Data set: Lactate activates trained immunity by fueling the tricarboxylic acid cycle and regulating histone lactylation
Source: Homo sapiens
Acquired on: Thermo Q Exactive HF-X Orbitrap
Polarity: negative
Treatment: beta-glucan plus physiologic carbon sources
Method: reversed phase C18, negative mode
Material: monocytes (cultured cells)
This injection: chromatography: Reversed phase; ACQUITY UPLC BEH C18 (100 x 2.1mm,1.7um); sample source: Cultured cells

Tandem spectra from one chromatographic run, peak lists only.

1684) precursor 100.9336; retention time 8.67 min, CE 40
{100.9337; 1000 | 50.1286; 50 | 90.8407; 48}

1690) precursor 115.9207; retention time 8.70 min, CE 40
{99.9258; 1000 | 103.1395; 414 | 63.9707; 380}

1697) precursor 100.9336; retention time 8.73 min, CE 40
{100.9336; 1000 | 88.6293; 51 | 76.2084; 45 | 82.1449; 45 | 61.5560; 40}

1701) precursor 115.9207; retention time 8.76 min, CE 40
{99.9257; 1000 | 68.0574; 628 | 79.9839; 602}

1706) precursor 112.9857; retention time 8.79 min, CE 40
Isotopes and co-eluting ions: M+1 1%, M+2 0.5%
{68.9957; 1000 | 112.9859; 85}

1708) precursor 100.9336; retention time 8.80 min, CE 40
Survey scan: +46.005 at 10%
{100.9337; 1000 | 78.0598; 56 | 68.0295; 53}

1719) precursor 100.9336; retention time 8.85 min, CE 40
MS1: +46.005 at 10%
{100.9336; 1000 | 81.8982; 60 | 79.1051; 51}

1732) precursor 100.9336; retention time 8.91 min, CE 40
{100.9336; 1000 | 81.0368; 59 | 71.0756; 59 | 54.0011; 48 | 71.9419; 47}

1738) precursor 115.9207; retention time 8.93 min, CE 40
{99.9258; 1000 | 96.4060; 696 | 64.5003; 650 | 78.4217; 649 | 52.3197; 636 | 59.5978; 598}

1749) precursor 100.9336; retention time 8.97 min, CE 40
{100.9337; 1000 | 63.0692; 55 | 61.9707; 47 | 53.9276; 46}

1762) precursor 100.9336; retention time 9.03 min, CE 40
{100.9336; 1000 | 75.7111; 49 | 96.2477; 49 | 67.9404; 48 | 88.5336; 48 | 51.5804; 45 | 95.1466; 44}

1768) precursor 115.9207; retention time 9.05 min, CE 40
{115.9207; 1000 | 99.9258; 889 | 61.9884; 622 | 73.0294; 494 | 71.9799; 410}

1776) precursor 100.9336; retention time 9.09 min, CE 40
{100.9337; 1000 | 88.0488; 47 | 61.8944; 38}

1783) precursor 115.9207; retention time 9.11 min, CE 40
{99.9260; 1000 | 115.9208; 585 | 58.0177; 493 | 100.9939; 491}

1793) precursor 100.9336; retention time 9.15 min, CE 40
{100.9336; 1000 | 62.3241; 34 | 61.2439; 32 | 76.6531; 32}

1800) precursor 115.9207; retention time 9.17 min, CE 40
{99.9257; 1000 | 115.9209; 424 | 110.9317; 310 | 78.8978; 282}

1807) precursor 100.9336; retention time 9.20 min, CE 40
{100.9337; 1000 | 83.9550; 35 | 67.9940; 32 | 59.0554; 30}

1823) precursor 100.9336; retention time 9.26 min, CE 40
{100.9337; 1000 | 51.3086; 29 | 84.2416; 29 | 90.9259; 25 | 56.3188; 24}

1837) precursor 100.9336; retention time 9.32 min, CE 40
{100.9336; 1000 | 51.6974; 28 | 79.3121; 27 | 80.3602; 26 | 54.9490; 25 | 71.4964; 24 | 51.5738; 24 | 53.5676; 23 | 51.7556; 23}

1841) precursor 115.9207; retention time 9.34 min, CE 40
{99.9259; 1000 | 115.9209; 355 | 107.2162; 254 | 90.2845; 243 | 72.5957; 228}

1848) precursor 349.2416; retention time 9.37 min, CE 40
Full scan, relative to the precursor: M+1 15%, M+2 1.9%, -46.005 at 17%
{92.3690; 1000 | 194.9277; 789 | 50.7881; 771 | 112.9220; 654 | 125.2924; 653 | 105.6836; 602 | 60.5232; 595}

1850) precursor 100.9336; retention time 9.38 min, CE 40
{100.9336; 1000 | 55.7006; 17 | 81.6853; 15 | 75.9212; 14 | 63.2503; 14}

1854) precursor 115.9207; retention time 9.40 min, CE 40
{99.9260; 1000 | 115.9208; 913 | 91.0263; 225 | 84.8736; 194}

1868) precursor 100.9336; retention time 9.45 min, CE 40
{100.9337; 1000 | 69.9748; 14 | 67.0410; 14 | 56.0216; 14}

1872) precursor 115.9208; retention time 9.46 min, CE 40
{99.9259; 1000 | 115.9206; 572 | 74.1351; 205 | 61.7894; 192 | 55.2898; 187 | 69.8077; 181}

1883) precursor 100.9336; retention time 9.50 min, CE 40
{100.9337; 1000 | 75.1094; 14 | 64.0374; 14 | 83.8939; 13}

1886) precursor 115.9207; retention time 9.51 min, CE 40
{99.9258; 1000 | 115.9208; 551 | 95.9572; 219 | 95.9051; 173}

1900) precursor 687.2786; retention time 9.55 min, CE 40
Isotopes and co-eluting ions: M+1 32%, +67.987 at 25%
{619.2908; 1000 | 78.9591; 554 | 152.9960; 483 | 303.2331; 324 | 241.0117; 300 | 96.9698; 102 | 315.0487; 82 | 259.2428; 48 | 268.2154; 43 | 519.3359; 40 | 522.1773; 40 | 628.7562; 38 | 259.8501; 38 | 286.2719; 37 | 345.7427; 37 | 513.7972; 34 | 332.3283; 30}

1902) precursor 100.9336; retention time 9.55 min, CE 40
{100.9337; 1000 | 66.3447; 15 | 73.7687; 15 | 54.3558; 15 | 63.4255; 14 | 77.9471; 13}

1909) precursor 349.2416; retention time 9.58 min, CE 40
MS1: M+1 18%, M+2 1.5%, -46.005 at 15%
{239.6612; 1000 | 78.2917; 997 | 189.9781; 962 | 52.3674; 959 | 205.1008; 949 | 188.3695; 938 | 57.6681; 846 | 70.8841; 834 | 51.6306; 803}

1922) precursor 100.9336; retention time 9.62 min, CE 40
{100.9337; 1000 | 93.2030; 18 | 61.5960; 17 | 56.9353; 17 | 58.8113; 16 | 59.3145; 16}

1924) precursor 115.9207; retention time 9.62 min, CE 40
{115.9208; 1000 | 99.9259; 951 | 60.0530; 312 | 65.9329; 281}

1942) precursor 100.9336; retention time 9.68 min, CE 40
{100.9337; 1000 | 98.0607; 59 | 57.6849; 47 | 53.1337; 46}

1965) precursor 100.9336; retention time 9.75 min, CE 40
{100.9338; 1000 | 68.9181; 50 | 58.3807; 49 | 66.3627; 45 | 65.4165; 43 | 67.7586; 41}

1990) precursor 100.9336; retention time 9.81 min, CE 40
{100.9337; 1000 | 92.8840; 64 | 86.9388; 62 | 67.9135; 54}

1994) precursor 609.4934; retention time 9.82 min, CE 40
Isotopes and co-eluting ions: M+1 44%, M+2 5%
{277.2172; 1000 | 152.9960; 23}

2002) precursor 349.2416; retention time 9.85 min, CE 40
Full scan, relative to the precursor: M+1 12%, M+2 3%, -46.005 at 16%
{303.7943; 1000 | 302.7515; 459 | 69.9106; 419 | 198.1963; 368 | 197.9599; 350}

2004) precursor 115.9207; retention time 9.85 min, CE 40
{99.9257; 1000 | 115.9209; 955 | 68.0672; 502 | 89.0171; 466}

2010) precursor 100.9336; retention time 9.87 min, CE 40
{100.9337; 1000 | 93.0153; 38 | 70.0515; 31}

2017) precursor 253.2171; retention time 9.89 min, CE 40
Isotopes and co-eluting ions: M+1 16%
{253.2173; 1000 | 253.1863; 7 | 253.2482; 6 | 253.2421; 6 | 253.1924; 5}

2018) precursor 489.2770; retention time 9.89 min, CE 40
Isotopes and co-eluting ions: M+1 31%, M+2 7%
{283.1103; 1000 | 267.0787; 69 | 300.0769; 33 | 268.0873; 20}

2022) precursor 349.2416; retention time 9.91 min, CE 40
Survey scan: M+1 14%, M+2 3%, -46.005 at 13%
{303.8087; 1000 | 257.2439; 566 | 339.2532; 536 | 115.1257; 488}

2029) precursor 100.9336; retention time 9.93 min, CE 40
{100.9336; 1000 | 57.9315; 43 | 70.0476; 37 | 93.0355; 33 | 67.9888; 33}

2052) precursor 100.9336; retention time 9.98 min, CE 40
{100.9337; 1000 | 72.6695; 49 | 52.2456; 48 | 55.4590; 46 | 93.1533; 44}

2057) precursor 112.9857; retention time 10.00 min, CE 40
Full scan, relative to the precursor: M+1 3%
{68.9958; 1000 | 112.9859; 50}

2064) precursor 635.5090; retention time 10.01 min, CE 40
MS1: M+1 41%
{303.2332; 1000 | 259.2430; 41 | 59.0138; 24}

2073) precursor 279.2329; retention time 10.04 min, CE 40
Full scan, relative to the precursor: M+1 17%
{279.2329; 1000 | 261.2219; 6}

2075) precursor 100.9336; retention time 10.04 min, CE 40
{100.9336; 1000 | 66.0781; 28 | 63.9670; 27 | 50.9108; 26 | 60.0245; 24}

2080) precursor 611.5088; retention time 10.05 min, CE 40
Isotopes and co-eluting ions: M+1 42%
{279.2329; 1000}

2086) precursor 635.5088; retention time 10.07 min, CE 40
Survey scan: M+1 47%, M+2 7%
{303.2330; 1000 | 112.9857; 83 | 259.2426; 54 | 59.0138; 34}

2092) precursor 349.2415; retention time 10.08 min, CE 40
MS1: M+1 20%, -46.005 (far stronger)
{222.4113; 1000 | 99.6993; 955 | 308.9987; 955 | 281.2402; 953 | 208.9758; 806 | 50.5342; 797 | 50.6139; 751 | 102.7721; 746 | 58.2664; 726}
